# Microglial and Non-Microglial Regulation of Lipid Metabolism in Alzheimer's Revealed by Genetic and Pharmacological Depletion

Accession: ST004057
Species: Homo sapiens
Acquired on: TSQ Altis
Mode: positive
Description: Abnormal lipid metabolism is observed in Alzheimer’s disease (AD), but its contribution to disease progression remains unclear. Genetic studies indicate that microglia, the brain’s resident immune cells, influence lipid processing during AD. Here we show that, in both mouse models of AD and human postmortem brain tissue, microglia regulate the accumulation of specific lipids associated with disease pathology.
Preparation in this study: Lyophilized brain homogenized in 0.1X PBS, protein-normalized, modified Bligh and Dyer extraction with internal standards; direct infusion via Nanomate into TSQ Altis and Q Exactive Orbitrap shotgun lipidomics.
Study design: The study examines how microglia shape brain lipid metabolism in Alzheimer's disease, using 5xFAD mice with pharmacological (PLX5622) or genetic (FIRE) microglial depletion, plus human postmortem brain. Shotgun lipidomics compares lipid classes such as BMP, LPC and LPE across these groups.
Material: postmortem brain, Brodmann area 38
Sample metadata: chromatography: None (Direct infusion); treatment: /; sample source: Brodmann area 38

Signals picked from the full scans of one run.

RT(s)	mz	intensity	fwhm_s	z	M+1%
3	235.1	2.4e7	4	1	19
7	506.3	2.0e6	3	-	-
7	418.2	1.6e6	3	-	-
10	572.8	3.6e5	10	-	-
10	576.2	7.6e5	6	-	-
11	591.9	5.7e5	6	-	-
12	572.1	1.0e6	8	-	-
12	593.0	6.6e5	11	-	-
14	543.2	1.1e6	5	-	-
14	440.2	9.0e5	3	-	-
14	570.6	8.8e5	6	-	-
14	586.0	8.3e5	6	-	-
15	462.3	1.4e6	3	-	-
17	444.2	9.5e5	3	-	-
19	575.9	7.3e5	6	-	-
19	573.6	5.4e5	4	-	-
20	556.7	3.3e5	8	-	-
21	558.8	5.8e5	7	-	-
21	580.6	4.4e5	5	-	-
22	494.2	1.3e6	3	-	-
22	418.3	8.8e5	3	-	-
22	488.3	1.3e6	3	-	-
22	466.3	1.1e6	3	-	-
22	392.2	1.0e6	6	-	-
22	420.2	7.6e5	3	-	-
23	460.3	2.4e6	3	-	-
23	416.2	1.4e6	3	-	-
23	308.2	5.9e5	4	-	-
23	585.0	5.4e5	5	-	-
24	595.6	8.9e5	14	-	-
25	435.2	1.5e6	3	1	42
26	398.2	9.4e5	7	-	-
26	558.1	4.0e5	12	-	-
26	441.2	1.4e6	6	-	-
26	543.6	2.6e5	5	-	-
27	440.3	1.7e6	5	-	-
27	256.1	1.5e6	6	-	-
27	578.1	3.8e5	5	-	-
28	336.1	1.5e6	3	-	-
28	420.2	9.4e5	3	-	-
29	453.2	1.8e6	3	-	-
29	593.7	5.3e5	11	-	-
30	476.3	1.6e6	3	-	-
30	408.2	1.1e6	3	-	-
30	316.2	1.1e6	3	-	-
30	592.4	1.1e6	11	-	-
30	596.8	6.9e5	22	-	-
31	411.2	1.6e6	3	-	-
32	307.1	2.9e6	3	-	-
32	410.3	9.1e5	4	-	-
32	458.3	6.2e5	3	-	-
32	554.7	3.2e5	8	-	-
33	354.2	1.0e6	3	-	-
33	466.3	6.6e5	8	-	-
34	464.3	1.5e6	3	-	-
34	432.3	1.1e6	6	-	-
34	412.2	1.1e6	4	-	-
34	489.3	7.5e5	4	-	-
35	403.3	2.6e6	3	-	-
35	404.2	2.4e6	3	-	-
35	316.2	1.7e6	3	-	-
35	585.1	6.6e5	6	-	-
36	444.3	9.1e5	3	-	-
37	562.3	1.3e6	3	-	-
37	276.2	1.2e6	3	-	-
37	474.3	8.6e5	6	-	-
38	402.2	2.0e6	3	-	-
38	401.3	1.3e6	3	-	-
38	446.2	6.7e5	5	-	-
38	559.9	3.6e5	6	-	-
38	556.5	5.1e5	16	-	-
38	571.9	3.7e5	10	-	-
39	473.3	1.7e6	3	-	-
39	593.3	1.3e6	13	-	-
40	410.2	8.9e5	4	-	-
41	470.2	1.3e6	3	-	-
41	424.3	1.1e6	3	-	-
41	587.7	1.0e6	8	-	-
41	471.3	9.1e5	3	-	-
42	464.3	1.1e6	3	-	-
42	584.6	6.0e5	8	-	-
42	391.3	1.7e6	3	-	-
42	434.3	1.4e6	3	-	-
42	559.2	9.0e5	10	-	-
43	423.3	1.9e6	5	-	-
43	556.9	4.5e5	12	-	-
44	460.3	1.1e6	4	-	-
44	586.8	6.7e5	12	-	-
44	398.3	6.6e5	7	-	-
44	578.0	4.6e5	11	-	-
45	258.1	1.5e6	3	-	-
45	585.1	7.8e5	10	-	-
46	502.3	2.4e6	3	-	-
46	346.2	1.3e6	3	-	-
46	455.2	1.2e6	3	-	-
47	512.3	1.3e6	3	-	-
47	354.2	9.1e5	3	-	-
47	598.8	5.1e5	14	-	-
47	281.1	4.7e6	3	-	-
47	432.2	9.4e5	3	-	-
